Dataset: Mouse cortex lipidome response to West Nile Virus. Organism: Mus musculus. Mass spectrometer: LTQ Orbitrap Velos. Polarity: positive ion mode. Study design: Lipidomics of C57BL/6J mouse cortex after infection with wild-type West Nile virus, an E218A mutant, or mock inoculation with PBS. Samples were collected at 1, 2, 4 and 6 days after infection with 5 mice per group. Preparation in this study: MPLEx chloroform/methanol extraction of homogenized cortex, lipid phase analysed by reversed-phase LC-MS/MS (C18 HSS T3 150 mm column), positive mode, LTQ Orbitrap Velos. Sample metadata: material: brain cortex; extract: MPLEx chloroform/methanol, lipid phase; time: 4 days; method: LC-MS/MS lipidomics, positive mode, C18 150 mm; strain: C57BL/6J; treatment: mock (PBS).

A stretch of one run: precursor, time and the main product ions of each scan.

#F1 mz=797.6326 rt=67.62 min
[797.6323,999]
[197.0803,740]
[198.0836,363]
[199.0853,74]
[95.0853,36]
[109.1009,35]
[766.6153,31]
[149.1320,29]
[765.6055,26]
[135.1167,23]
[123.1164,21]
[163.1474,21]
[121.1010,20]
[203.1781,16]

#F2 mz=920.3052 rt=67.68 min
[221.0835,999]
[225.0421,976]
[149.0444,727]
[299.0606,429]
[239.0940,426]
[281.0501,323]
[167.0550,169]
[209.0108,104]
[285.0079,73]
[295.1022,70]
[355.0693,61]
[227.0212,53]
[207.0314,52]
[359.0276,48]
[341.0163,28]

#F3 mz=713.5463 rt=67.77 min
[695.7557,999]
[197.0669,943]
[696.7324,613]
[681.6667,356]
[695.0677,289]
[630.6541,261]
[412.4580,208]
[440.4486,194]
[503.5683,162]
[529.5712,150]
[495.5180,134]
[629.6959,127]
[468.4709,121]
[552.6644,113]
[517.6901,107]
[439.4242,103]
[677.6697,93]
[496.5290,93]

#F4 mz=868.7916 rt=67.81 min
[826.2181,999]
[798.8729,843]
[850.6627,829]
[685.6624,681]
[587.2614,421]
[777.4486,339]
[484.4301,320]
[794.9358,295]
[290.0894,227]
[786.0095,220]
[821.0444,179]
[796.6493,148]

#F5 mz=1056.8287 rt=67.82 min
[1039.0093,999]
[792.5563,660]
[504.4664,453]
[997.9543,408]
[997.0178,371]
[873.9291,338]
[800.6375,263]
[1021.0840,261]
[774.7939,191]
[783.5341,154]
[1014.2552,148]
[712.7371,148]
[1021.8458,133]
[967.2489,131]
[750.5117,125]
[1052.7716,119]
[548.5244,117]
[651.6688,111]

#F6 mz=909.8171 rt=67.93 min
[891.9423,999]
[892.8644,283]
[891.0355,241]
[657.4036,185]
[807.5906,148]
[873.9631,140]
[826.1188,134]
[283.0238,133]
[851.8722,122]
[649.5297,98]
[626.7758,97]
[627.4019,91]
[863.9348,89]
[822.0260,89]
[770.9567,87]
[766.7766,78]
[850.7256,76]
[645.7865,74]

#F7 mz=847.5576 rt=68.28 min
[595.5724,999]
[787.6322,736]
[342.9764,685]
[829.0437,627]
[829.8348,582]
[804.7357,565]
[507.5449,545]
[598.7040,539]
[539.6161,431]
[801.9990,425]
[493.4081,408]
[594.3654,389]
[811.7767,361]
[775.4877,357]
[574.6978,342]
[593.2638,336]
[791.8391,326]
[596.4532,326]

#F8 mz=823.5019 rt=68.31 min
[805.3483,999]
[805.9946,930]
[806.9202,739]
[511.3446,524]
[725.8658,403]
[739.9476,369]
[777.8779,275]
[543.5317,256]
[643.8770,236]
[688.2010,229]
[596.5286,221]
[567.5569,208]
[523.7858,193]

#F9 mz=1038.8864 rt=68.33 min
[1021.0715,999]
[1020.4064,533]
[577.6096,445]
[897.8761,344]
[975.7642,315]
[339.3416,292]
[1003.9434,274]
[1022.0530,263]
[985.9548,214]
[950.9250,206]
[427.4153,204]
[313.2791,176]
[1003.2240,166]
[451.4361,151]
[977.0913,139]
[595.4175,130]
[994.1589,130]
[575.5725,128]

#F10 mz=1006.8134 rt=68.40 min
[988.0647,999]
[989.0559,949]
[990.2637,590]
[971.0452,360]
[768.7882,276]
[478.4048,266]
[952.0361,231]
[946.8948,201]
[865.9857,198]
[923.1606,182]
[754.7595,177]
[828.7904,163]
[496.4336,155]
[871.7100,155]
[445.2330,152]
[961.8069,138]
[767.7227,133]
[536.6821,129]

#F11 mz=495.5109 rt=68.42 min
[439.2516,999]
[440.3201,201]
[383.3699,159]
[355.4110,146]
[341.4062,129]
[397.4196,125]
[299.3319,103]
[369.4472,87]
[243.2346,80]
[285.3237,69]
[229.2757,52]
[423.3431,49]
[191.1382,48]
[321.3669,47]
[241.2253,42]
[279.2175,39]
[163.1407,36]
[215.2378,36]

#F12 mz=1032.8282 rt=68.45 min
[972.7375,999]
[504.4070,291]
[616.6210,264]
[848.9406,242]
[768.8044,191]
[1014.9572,177]
[776.6854,145]
[794.8186,132]
[748.7841,126]
[999.8380,112]
[973.8595,99]
[767.5149,93]
[1014.0887,86]
[478.4456,77]
[792.5765,69]
[777.7081,67]
[804.8418,60]
[950.1927,59]

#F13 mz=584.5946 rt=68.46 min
[566.4000,999]
[539.6416,326]
[353.2900,319]
[567.3156,317]
[524.6025,306]
[484.4682,254]
[339.1965,226]
[551.0814,206]
[551.7453,177]
[397.1883,174]
[429.4470,170]
[488.4476,165]
[426.4392,156]
[492.4166,148]
[241.1094,147]
[527.7317,143]
[543.8339,140]
[394.2025,134]

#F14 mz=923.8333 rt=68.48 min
[905.9272,999]
[904.8514,364]
[838.6965,364]
[649.5428,305]
[769.9218,282]
[851.7889,278]
[906.9469,277]
[864.7042,257]
[761.5764,220]
[627.4938,191]
[619.4401,185]
[862.0370,183]
[621.7325,166]
[863.6970,166]
[471.3616,164]
[841.7927,153]
[691.5923,152]
[641.4222,144]

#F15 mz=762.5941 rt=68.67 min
[183.9817,999]
[184.9651,80]
[577.5895,73]
[744.7749,45]
[621.6780,34]
[186.0510,29]
[743.8523,23]
[632.6315,20]
[745.6427,20]

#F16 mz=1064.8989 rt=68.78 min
[1047.1820,999]
[1046.4486,423]
[563.9321,275]
[977.6031,191]
[923.8564,162]
[951.0862,157]
[1001.9607,142]
[941.1167,139]
[739.7524,135]
[1022.8241,131]
[414.0020,126]
[1007.5701,125]
[1035.7936,114]
[577.7887,107]
[1048.0856,106]
[780.2889,97]
[1043.1783,95]
[904.1140,95]

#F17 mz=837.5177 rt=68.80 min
[464.5220,999]
[446.5333,546]
[463.5074,295]
[821.6023,216]
[340.0160,160]
[445.4788,140]
[791.6570,66]
[820.9922,55]
[340.9976,36]
[820.0991,27]
[653.6993,26]
[761.6187,22]

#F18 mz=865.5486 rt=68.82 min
[847.4628,999]
[479.6633,527]
[856.6862,448]
[848.1700,361]
[768.7565,346]
[497.5004,291]
[832.8616,276]
[614.0161,267]
[544.7010,261]
[860.8857,260]
[558.2821,235]
[828.7709,231]
[473.7914,228]
[434.4551,226]
[791.5862,188]
[535.7687,188]
[252.7928,147]
[679.7251,117]

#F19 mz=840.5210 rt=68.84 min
[655.5778,999]
[464.5404,793]
[465.4224,362]
[463.4724,325]
[466.5033,296]
[823.5325,271]
[793.7148,262]
[447.5101,190]
[446.4227,178]
[445.4684,165]
[797.7456,101]
[448.5448,83]
[350.7029,61]
[354.3284,59]
[781.5491,47]
[320.2571,44]
[291.2225,43]
[342.0429,41]

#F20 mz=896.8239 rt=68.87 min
[711.4766,999]
[837.7201,851]
[809.2095,838]
[879.0363,786]
[879.9233,732]
[877.8643,649]
[836.7100,489]
[823.1478,398]
[834.9861,353]
[755.7943,349]
[839.2908,345]
[816.5747,274]
[769.6580,250]
[713.5636,243]
[860.8567,240]
[580.7006,227]
[875.4647,218]
[758.7175,211]

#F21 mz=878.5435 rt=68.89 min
[604.6804,999]
[860.9639,815]
[859.8245,624]
[807.0330,374]
[595.5845,248]
[833.0271,197]
[622.0174,190]
[603.6899,179]
[597.6486,171]
[794.8223,164]
[842.7350,156]
[599.4537,154]
[587.2147,153]
[523.3948,141]
[703.6825,127]
[801.6050,113]
[718.5574,111]
[397.1814,109]

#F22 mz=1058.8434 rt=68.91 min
[613.7123,999]
[614.7748,971]
[264.2710,635]
[612.7581,509]
[820.5950,425]
[999.8738,371]
[265.2264,317]
[1040.7197,302]
[630.8340,291]
[631.7244,244]
[478.4301,232]
[730.3386,221]
[615.7266,208]
[729.5387,187]
[409.0312,179]
[802.8370,172]
[616.6664,168]
[776.6600,168]

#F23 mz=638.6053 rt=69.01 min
[638.6010,999]
[582.4873,251]
[610.0349,151]
[551.0316,128]
[591.3844,107]
[479.5027,92]
[581.3301,89]
[620.7690,87]
[283.2228,78]
[526.2527,65]
[503.2498,59]
[410.3073,52]
[235.0353,43]
[483.1849,31]
[541.6011,21]

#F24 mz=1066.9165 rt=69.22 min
[1048.9279,999]
[1005.0208,531]
[979.3137,327]
[1049.5559,298]
[1007.1326,193]
[1009.0823,187]
[1020.9841,184]
[782.3278,178]
[706.6816,162]
[1006.4500,160]
[990.1904,157]
[635.7693,148]
[666.6971,144]
[1024.3871,137]
[339.2584,125]
[960.8838,123]
[640.6188,109]
[977.4077,101]

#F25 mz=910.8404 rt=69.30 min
[892.9324,999]
[650.6476,962]
[893.6926,839]
[891.9067,448]
[850.6526,440]
[894.5768,397]
[283.0464,293]
[657.9439,285]
[852.9106,261]
[627.4404,246]
[667.5680,191]
[806.8624,190]
[827.9978,185]
[497.6960,175]
[851.4583,175]
[614.6943,166]
[317.2462,160]
[895.4257,155]

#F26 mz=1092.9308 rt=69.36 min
[1075.1997,999]
[950.6122,444]
[1074.4825,334]
[665.6461,300]
[630.7642,261]
[1076.1626,226]
[581.5083,193]
[791.7920,188]
[465.5543,183]
[1067.1522,179]
[549.6091,175]
[847.6575,168]
[554.5144,152]
[1010.9562,146]
[637.5897,143]
[909.4393,141]
[991.0039,137]
[1033.8363,119]

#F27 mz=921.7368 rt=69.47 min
[903.9182,999]
[636.0871,426]
[905.9678,389]
[837.9285,373]
[904.9257,333]
[862.7156,297]
[551.6776,294]
[671.0735,247]
[902.5690,224]
[458.1194,206]
[842.5758,199]
[793.9879,185]
[653.4459,183]
[581.4054,176]
[906.7446,161]
[639.2717,159]
[283.2990,156]
[777.4824,155]

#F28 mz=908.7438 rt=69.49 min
[890.8281,999]
[891.9000,769]
[311.2789,488]
[889.9653,449]
[864.1586,321]
[821.7375,261]
[711.9507,253]
[255.2599,180]
[872.8809,177]
[848.5524,166]
[429.0940,165]
[769.3594,153]
[713.6143,151]
[509.1027,143]
[758.2421,128]
[565.8495,123]
[793.0338,119]
[856.0481,118]

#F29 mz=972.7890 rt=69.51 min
[626.7014,999]
[955.9540,754]
[627.6169,619]
[954.9733,514]
[650.5824,461]
[625.7093,351]
[651.5995,300]
[953.9078,268]

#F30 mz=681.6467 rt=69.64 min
[681.6561,999]
[664.6003,323]
[625.4142,218]
[663.5289,215]
[622.3903,123]
[665.4904,106]
[673.0293,96]
[673.6697,73]
[583.6443,68]
[649.5699,58]
[618.4895,55]
[580.1800,54]
[538.5303,52]
[455.2496,48]
[584.6155,47]
[473.7369,45]
[417.3982,44]
[409.2776,42]

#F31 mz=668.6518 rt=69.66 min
[668.6608,999]
[650.6285,386]
[652.4019,210]
[651.5886,176]
[311.3563,147]
[395.4173,94]
[586.6659,80]
[312.2801,79]
[611.4094,48]
[571.7205,45]
[567.2070,43]
[465.3442,43]
[582.3933,41]
[583.6286,40]
[487.4789,39]
[277.2042,38]
[481.5026,38]
[413.2077,32]

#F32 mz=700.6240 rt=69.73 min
[95.0854,999]
[109.1006,940]
[123.1159,934]
[111.1165,822]
[121.1011,660]
[322.9943,583]
[337.1656,544]
[532.7579,543]
[312.1636,533]
[90.0665,530]
[290.7267,509]
[295.7227,503]
[505.4951,495]
[173.1596,490]
[400.4407,420]

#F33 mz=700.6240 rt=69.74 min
[683.6423,999]
[682.8887,545]
[613.6015,175]
[684.5856,156]
[603.7700,109]
[641.5884,99]
[635.6294,86]
[639.9520,85]
[547.8945,85]
[658.8000,85]
[325.2144,82]
[250.7414,81]
[580.0978,77]
[588.8887,73]
[448.8624,71]
[668.6836,70]
[551.7204,63]
[305.2768,61]

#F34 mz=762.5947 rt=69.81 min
[184.0182,999]
[744.8092,144]
[185.0467,87]
[577.6547,75]
[621.6363,62]
[745.6135,40]
[743.9061,36]
[719.4927,27]
[378.3278,26]

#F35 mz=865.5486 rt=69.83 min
[491.4939,999]
[473.5029,488]
[848.6128,158]
[340.0018,90]
[847.7465,63]
[375.4340,22]

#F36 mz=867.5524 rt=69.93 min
[493.5773,999]
[491.5064,835]
[475.5250,675]
[473.5135,530]
[492.5303,518]
[850.3091,500]
[782.6415,404]
[474.5774,387]
[340.0276,146]
[808.3405,126]
[849.0698,80]
[342.0173,75]
[389.7116,50]
[825.7754,31]
[341.0031,26]
[305.3743,26]
[280.2835,25]
[378.4278,24]

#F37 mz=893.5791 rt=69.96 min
[874.8912,999]
[875.9517,949]
[857.5627,815]
[854.8796,685]
[777.9751,543]
[868.8553,501]
[807.8044,463]
[836.0345,457]
[849.5675,405]
[756.7628,403]
[551.5697,389]
[866.0365,345]
[760.9064,343]
[535.1667,324]
[859.1624,298]
[884.6942,286]
[808.9551,283]
[626.7679,272]

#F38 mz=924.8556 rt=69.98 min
[621.5309,999]
[908.0626,925]
[669.5873,556]
[597.6113,292]
[643.4906,270]
[865.5157,244]
[908.8713,187]
[645.8829,154]
[652.8441,146]
[862.7158,136]
[840.6854,124]
[866.7576,119]
[651.8510,106]
[907.0798,104]
[622.5794,103]
[602.6794,92]
[419.3475,92]
[311.1514,85]

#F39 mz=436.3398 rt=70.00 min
[391.2948,999]
[325.0895,280]
[418.4045,223]
[322.8932,164]
[324.0237,161]
[419.3210,125]
[321.9209,63]
[364.3606,50]
[211.0092,46]
[338.2832,38]
[275.3452,33]
[234.0872,32]
[358.3165,32]
[362.3040,31]
[401.4277,31]
[365.4239,30]
[326.9675,29]
[377.1296,29]

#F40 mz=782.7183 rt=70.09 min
[184.0728,999]
[146.9813,250]
[264.2678,159]
[599.5002,118]
[577.5179,100]
[252.2667,31]
[124.9995,25]
[723.4927,24]
[509.4547,23]

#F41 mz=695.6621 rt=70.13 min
[679.6504,999]
[678.7968,857]
[678.1036,649]
[311.2986,647]
[458.3525,467]
[598.5415,438]
[471.4327,388]
[472.5013,355]
[582.7308,208]
[293.2059,199]
[386.3550,169]
[457.2522,165]
[247.2903,162]
[417.0813,153]
[486.4634,147]
[639.7913,140]
[492.5443,138]
[531.0455,138]

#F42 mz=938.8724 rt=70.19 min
[507.5111,999]
[199.1705,619]
[479.4855,615]
[185.1545,559]
[241.2159,530]
[493.4979,470]
[95.0851,451]
[890.0623,424]
[495.7668,406]
[237.9297,394]
[332.9951,393]
[259.1820,393]
[688.5547,383]
[311.2203,375]
[185.1163,373]
[139.0315,364]
[429.9097,347]
[170.1415,337]

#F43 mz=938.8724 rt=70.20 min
[921.1421,999]
[878.7899,669]
[920.1775,552]
[879.7886,405]
[824.9508,290]
[630.4778,276]
[451.4193,271]
[875.7987,252]
[796.5005,189]
[684.5374,185]
[686.5127,180]
[763.5024,171]
[921.9241,161]
[754.5552,156]
[724.9989,149]
[882.8181,147]
[771.6112,145]
[851.5632,145]

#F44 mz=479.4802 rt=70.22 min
[425.4742,999]
[405.4308,162]
[426.4800,79]
[407.4676,79]
[461.4215,74]
[462.4979,57]
[419.4165,22]
[219.2520,21]
[181.2114,21]

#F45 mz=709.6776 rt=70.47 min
[530.6171,999]
[264.3178,892]
[692.6580,880]
[650.4497,786]
[388.0561,713]
[566.6998,563]
[665.5814,519]
[691.7271,512]
[611.7461,506]
[466.2991,410]
[693.5756,398]
[312.2079,344]
[655.6395,281]
[579.6951,271]
[533.2064,267]
[224.0954,236]
[563.5364,232]
[238.1582,229]

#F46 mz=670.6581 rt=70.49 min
[453.5520,999]
[481.5678,772]
[452.4244,750]
[653.7085,669]
[480.5466,535]
[652.6243,435]
[255.3012,396]
[228.1640,257]
[256.2616,242]
[467.5599,233]
[257.1597,220]
[573.5638,219]
[227.1718,188]
[654.5623,174]
[241.1795,147]
[479.6946,138]
[439.6595,133]
[495.5665,128]

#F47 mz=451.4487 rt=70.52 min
[397.3967,999]
[451.4450,436]
[377.3467,146]
[359.4126,52]
[379.4338,43]
[398.4230,27]
[237.1722,23]

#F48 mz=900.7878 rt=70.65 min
[883.8221,999]
[578.5561,952]
[579.5677,934]
[577.5771,300]
[627.5393,173]
[626.5555,140]
[601.5685,126]
[600.5464,121]
[882.9893,98]
[865.8158,70]
[288.2538,49]
[287.2255,46]
[599.4595,39]
[884.7345,33]
[625.5381,32]
[553.5946,30]
[552.7064,27]
[313.2833,23]

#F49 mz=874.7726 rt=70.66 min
[857.8011,999]
[553.5197,895]
[552.5234,871]
[575.5342,473]
[601.5803,323]
[551.4946,262]
[603.5501,230]
[600.5861,203]
[577.5991,57]
[599.5130,55]
[287.2287,54]
[288.2343,51]
[839.9161,41]
[313.3009,36]
[856.9635,35]
[270.2477,33]
[314.2604,25]
[269.1762,24]

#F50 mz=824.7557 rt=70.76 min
[551.4886,999]
[550.5256,722]
[553.5569,612]
[552.5519,509]
[807.8132,461]
[524.5833,227]
[578.6317,205]
[579.5356,162]
[549.6556,147]
[525.4473,126]
[806.8864,86]
[644.6616,70]
[741.7092,44]
[765.6729,41]
[684.7734,35]
[565.7632,29]
[538.3295,29]
[577.5726,28]

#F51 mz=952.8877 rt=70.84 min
[935.9205,999]
[649.5715,465]
[935.1654,366]
[669.6235,337]
[934.3320,250]
[579.5992,198]
[578.6292,197]
[679.6359,162]
[652.7085,132]
[631.6528,130]
[845.7043,128]
[653.6852,108]
[630.6337,98]
[892.6903,97]
[577.6097,81]
[867.5032,80]
[340.3051,72]
[628.4857,64]

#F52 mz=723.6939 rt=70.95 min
[681.4337,999]
[364.3261,996]
[626.6262,873]
[707.4757,800]
[599.6135,561]
[706.6575,515]
[600.5526,456]
[664.7068,423]
[679.5059,232]
[361.3890,211]
[705.6060,200]
[164.0318,189]
[625.5322,184]
[386.3753,179]
[378.7579,172]
[365.3186,165]
[689.5718,157]
[641.7814,154]

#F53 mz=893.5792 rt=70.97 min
[519.5580,999]
[876.0166,240]
[876.7543,137]
[340.1347,128]
[874.9446,98]
[611.6561,61]
[808.5951,55]
[363.4211,50]
[865.4912,43]
[313.3568,42]
[708.6829,39]
[834.9332,37]
[812.7960,37]
[635.5913,35]
[710.5505,33]
[834.0170,30]
[279.2753,30]
[682.6854,29]

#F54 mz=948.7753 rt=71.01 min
[931.8799,999]
[627.6665,575]
[451.3791,290]
[549.5785,250]
[603.5815,225]
[930.9651,201]
[649.6727,135]
[465.2698,121]
[535.5397,114]
[815.8408,113]
[507.4902,95]
[563.5519,93]
[930.0590,88]
[905.9962,79]
[921.0043,77]
[763.6718,73]
[878.9152,73]
[379.4078,72]

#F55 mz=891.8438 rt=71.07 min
[873.9086,999]
[587.5558,477]
[571.5493,406]
[621.6876,360]
[635.6216,328]
[623.7325,307]
[627.5125,243]
[609.7770,234]
[856.3445,198]
[501.4204,194]
[874.8990,183]
[553.4988,171]
[712.8148,152]
[682.7126,149]
[804.2450,143]
[503.2886,125]
[731.5490,124]
[599.6124,124]

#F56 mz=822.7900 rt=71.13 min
[549.4874,999]
[805.7199,942]
[184.0724,863]
[804.8351,815]
[551.5034,752]
[739.6686,712]
[109.1015,572]
[566.6952,470]
[105.1118,454]
[595.5820,426]
[467.2589,416]
[469.6619,414]
[122.0363,407]
[165.9058,405]
[181.9076,401]
[415.2327,400]
[174.0621,390]
[604.0337,380]

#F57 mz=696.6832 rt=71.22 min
[696.6744,999]
[678.6270,294]
[679.4481,281]
[395.4573,267]
[269.1839,156]
[652.5582,151]
[451.2331,130]
[437.7922,126]
[409.3857,110]
[587.5492,108]
[452.6791,89]
[330.0897,83]
[186.9917,78]
[550.6122,67]
[465.5255,65]
[386.2670,64]
[648.3190,62]
[325.2365,61]

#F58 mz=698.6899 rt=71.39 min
[481.5016,999]
[480.5211,732]
[453.4599,684]
[452.4850,492]
[256.2308,338]
[681.6334,310]
[284.3213,307]
[255.2054,263]
[682.7169,217]
[283.2296,202]
[680.7538,178]
[312.3605,142]
[495.5871,138]
[311.3670,124]
[270.2692,123]
[509.2325,119]
[257.3151,115]
[494.5748,115]

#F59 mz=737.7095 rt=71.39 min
[184.0728,999]
[185.0764,327]
[186.0772,256]
[187.0804,55]
[109.1006,40]
[463.1243,30]
[451.6566,30]
[721.6263,29]
[477.3902,29]
[512.4346,28]
[131.8870,27]
[708.4677,24]
[604.5281,24]
[652.2092,24]

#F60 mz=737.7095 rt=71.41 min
[719.8300,999]
[720.7102,549]
[183.9733,518]
[677.5331,493]
[718.9972,312]
[702.7397,269]
[680.5961,265]
[679.8738,255]
[663.4686,184]
[702.0911,182]
[607.2006,159]
[185.1127,154]
[407.4189,153]
[545.4966,149]
[185.9907,148]
[623.5734,129]
[531.5059,126]
[661.7378,126]

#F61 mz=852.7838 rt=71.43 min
[579.5823,999]
[578.6188,853]
[552.6141,653]
[553.5699,620]
[577.6191,230]
[551.6335,222]
[835.8351,185]
[580.6490,25]
[554.3409,23]
[834.9943,21]

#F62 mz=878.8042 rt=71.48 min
[579.5487,999]
[578.5582,961]
[605.5706,373]
[604.5808,322]
[861.8270,295]
[577.5986,287]
[603.5870,88]
[860.8792,32]
[576.9963,24]

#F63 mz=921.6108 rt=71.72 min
[547.6243,999]
[529.6536,650]
[903.9854,306]
[903.2112,135]
[904.7494,99]
[340.0067,98]
[667.4905,67]
[641.4430,45]
[863.7645,41]
[838.9060,38]
[836.6753,38]
[636.7222,38]
[879.9585,37]
[600.4850,34]
[658.9365,32]
[577.4554,28]
[755.7397,25]
[271.1910,25]

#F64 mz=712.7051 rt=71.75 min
[695.6277,999]
[453.5380,958]
[452.5085,881]
[425.4801,664]
[481.5364,611]
[298.2328,580]
[424.4351,520]
[297.3418,517]
[480.5085,342]
[325.3238,338]
[326.3439,288]
[451.3894,283]
[283.2285,283]
[312.3240,270]
[467.5687,267]
[270.2434,247]
[694.7628,234]
[439.4853,216]

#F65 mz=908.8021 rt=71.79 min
[624.5959,999]
[601.6760,922]
[623.4996,804]
[652.5744,793]
[602.6842,730]
[651.6634,472]
[626.6389,417]
[625.6929,377]
[891.0177,351]
[892.0330,188]
[628.6562,115]
[579.6299,101]
[599.5948,94]
[889.9258,92]
[600.6201,89]
[627.6212,88]
[653.6450,79]
[629.6376,77]

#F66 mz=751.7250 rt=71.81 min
[732.7238,999]
[733.7533,886]
[734.5978,868]
[653.7136,678]
[691.7202,481]
[271.2134,452]
[475.4245,380]
[693.3038,344]
[550.7644,238]
[612.7509,232]
[647.5664,229]
[680.6960,217]
[380.0198,215]
[724.6250,215]
[692.3883,134]
[589.7806,117]
[422.3815,86]
[176.1750,86]

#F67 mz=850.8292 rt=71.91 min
[577.5134,999]
[833.8202,398]
[551.6407,357]
[833.0197,227]
[579.7202,211]
[549.8251,63]
[667.1958,47]
[553.3644,43]
[409.3112,42]
[738.6090,42]
[496.4302,41]
[790.5378,39]
[814.9368,39]
[444.4272,38]
[507.7202,37]
[519.2625,36]
[645.9388,36]
[436.1693,34]

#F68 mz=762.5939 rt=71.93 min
[183.9883,999]
[745.7446,85]
[185.0439,77]
[577.6008,57]
[744.6910,54]
[378.2782,50]
[186.0613,31]
[465.4638,30]
[621.5846,25]

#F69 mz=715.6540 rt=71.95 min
[697.7570,999]
[698.7404,245]
[657.1226,232]

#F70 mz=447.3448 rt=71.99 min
[289.0868,999]
[141.0645,511]
[307.2114,261]
[85.1159,91]
[99.1337,80]
[429.2839,77]
[149.0045,41]
[430.3007,31]
[405.3320,30]

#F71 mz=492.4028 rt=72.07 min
[474.3237,999]
[447.3934,571]
[475.4955,304]
[404.3356,263]
[331.1882,169]
[453.1982,142]
[403.0989,131]
[429.3523,126]
[419.2960,99]
[294.3386,97]
[446.4478,81]
[187.1304,80]
[457.3149,78]
[252.2330,75]
[433.1106,71]
[416.4165,71]
[239.1996,70]
[169.2140,59]

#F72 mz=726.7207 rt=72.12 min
[452.4798,999]
[453.5393,858]
[312.3666,717]
[311.3019,684]
[480.5467,633]
[340.3245,576]
[481.5314,555]
[709.8903,554]
[424.4721,549]
[425.4461,521]
[708.8506,343]
[284.3240,338]
[313.2931,324]
[451.5211,316]
[283.3541,247]
[423.4726,187]
[438.4899,177]
[368.4331,177]

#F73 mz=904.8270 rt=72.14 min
[904.8246,999]
[605.7109,122]
[887.8756,55]
[710.5399,51]
[867.1046,49]
[867.8550,42]
[536.4745,40]
[753.8365,38]
[631.5968,36]
[780.9442,34]
[386.2582,34]
[817.6034,33]
[603.6467,33]
[698.9088,33]
[535.5035,31]
[691.7267,27]
[621.3488,25]
[886.6930,24]

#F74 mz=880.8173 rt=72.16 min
[579.6076,999]
[580.5906,869]
[581.5747,831]
[578.6675,781]
[607.5927,639]
[606.6292,501]
[863.8492,266]
[577.6880,241]
[605.6116,134]
[552.6121,95]
[553.6010,93]
[862.7806,44]
[551.5765,40]
[582.4022,25]
[880.8254,22]
